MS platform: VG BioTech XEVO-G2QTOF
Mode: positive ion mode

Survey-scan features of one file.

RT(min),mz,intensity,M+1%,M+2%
0.55,97.967,6.1e1,-,-
0.87,84.045,2.0e3,-,-
0.94,95.049,2.2e2,-,-
0.96,83.049,1.5e2,-,-
0.99,382.075,7.6e1,-,-
1.18,68.996,4.3e1,-,-
1.18,128.103,3.7e1,-,-
1.24,130.086,3.8e1,-,-
1.25,130.123,1.2e2,-,-
1.26,130.119,1.8e2,-,-
1.30,132.137,3.1e2,-,-
1.42,68.999,8.8e1,-,-
1.59,122.066,1.0e2,-,-
1.62,103.055,1.6e2,-,-
1.63,77.035,2.8e1,-,-
1.66,91.052,1.6e2,-,-
1.66,77.039,4.7e1,-,-
1.66,93.069,1.3e2,-,-
1.69,122.067,9.6e1,-,-
1.70,122.074,6.1e1,-,-
1.71,91.055,1.2e2,-,-
1.80,104.058,1.3e2,-,-
1.80,94.072,9.9e1,-,-
1.82,103.054,8.8e2,-,-
1.82,91.054,6.5e2,10,-
1.82,121.064,6.4e3,12,-
1.82,94.076,1.1e2,-,-
1.83,93.070,1.0e3,-,-
1.83,77.038,5.1e2,-,-
1.94,72.082,8.2e1,-,-
1.95,619.212,6.2e2,41,-
2.20,89.107,3.9e2,-,-
2.20,72.079,2.4e2,-,-
2.20,89.038,2.0e2,-,-
2.20,146.032,1.7e2,-,-
2.21,163.039,1.9e3,-,-
2.21,145.028,4.9e2,-,-
2.21,117.032,2.5e2,-,-
2.22,135.045,3.9e2,-,-
2.22,72.084,1.2e2,-,-
2.22,117.038,7.7e1,-,-
2.23,251.139,2.0e3,18,-
2.23,164.045,2.0e2,-,-
2.23,89.034,9.5e1,-,-
2.23,115.086,6.9e1,-,-
2.24,234.113,3.9e2,-,-
2.35,605.237,1.0e2,-,-
2.35,603.217,6.9e2,-,-
2.39,90.037,9.3e1,-,-
2.40,115.089,3.3e2,-,-
2.40,163.011,5.5e1,-,-
2.40,117.033,2.9e3,10,-
2.40,115.085,4.1e2,-,-
2.40,107.048,3.6e2,-,-
2.40,163.075,1.7e2,-,-
2.40,250.132,5.7e1,-,-
2.43,163.038,2.1e4,10,-
2.43,251.139,1.8e4,15,-
2.43,234.112,5.4e3,14,2
2.43,145.028,4.9e3,11,-
2.43,89.107,3.7e3,6,-
2.43,135.044,3.0e3,9,-
2.43,72.081,1.6e3,-,-
2.43,89.039,1.3e3,-,-
2.45,90.041,7.3e1,-,-
2.45,204.097,4.9e1,-,-
2.52,235.144,1.2e3,-,-
2.52,89.107,2.9e2,-,-
2.54,119.048,2.9e2,-,-
2.57,234.114,1.8e2,-,-
2.58,89.039,1.2e2,-,-
2.59,251.138,2.6e2,-,-
2.61,241.619,2.7e2,-,-
2.62,135.042,1.2e2,-,-
2.62,241.613,2.9e2,-,-
2.62,234.108,1.4e2,-,-
2.62,98.059,1.2e2,-,-
2.62,297.082,6.1e1,-,-
2.62,107.051,4.2e1,-,-
2.63,250.133,3.7e2,-,-
2.63,163.040,3.2e2,-,-
2.63,233.109,1.1e2,-,-
2.64,242.118,1.9e2,-,-
2.71,115.087,6.6e1,-,-
2.73,89.108,4.7e2,-,-
2.88,177.054,4.1e3,-,-
2.89,265.154,3.2e3,16,-
2.89,145.028,2.0e3,-,-
2.89,117.033,7.7e2,-,-
2.89,248.129,5.6e2,-,-
2.89,149.059,3.0e2,-,-
2.89,89.105,1.5e2,-,-
2.89,72.078,7.4e1,-,-
2.90,134.036,6.6e1,-,-
2.90,89.042,1.4e2,-,-
2.90,106.041,9.5e1,-,-
3.10,163.039,3.9e3,-,-
3.10,145.028,1.5e3,-,-
3.10,117.033,1.0e3,-,-
3.10,89.039,6.9e2,-,-
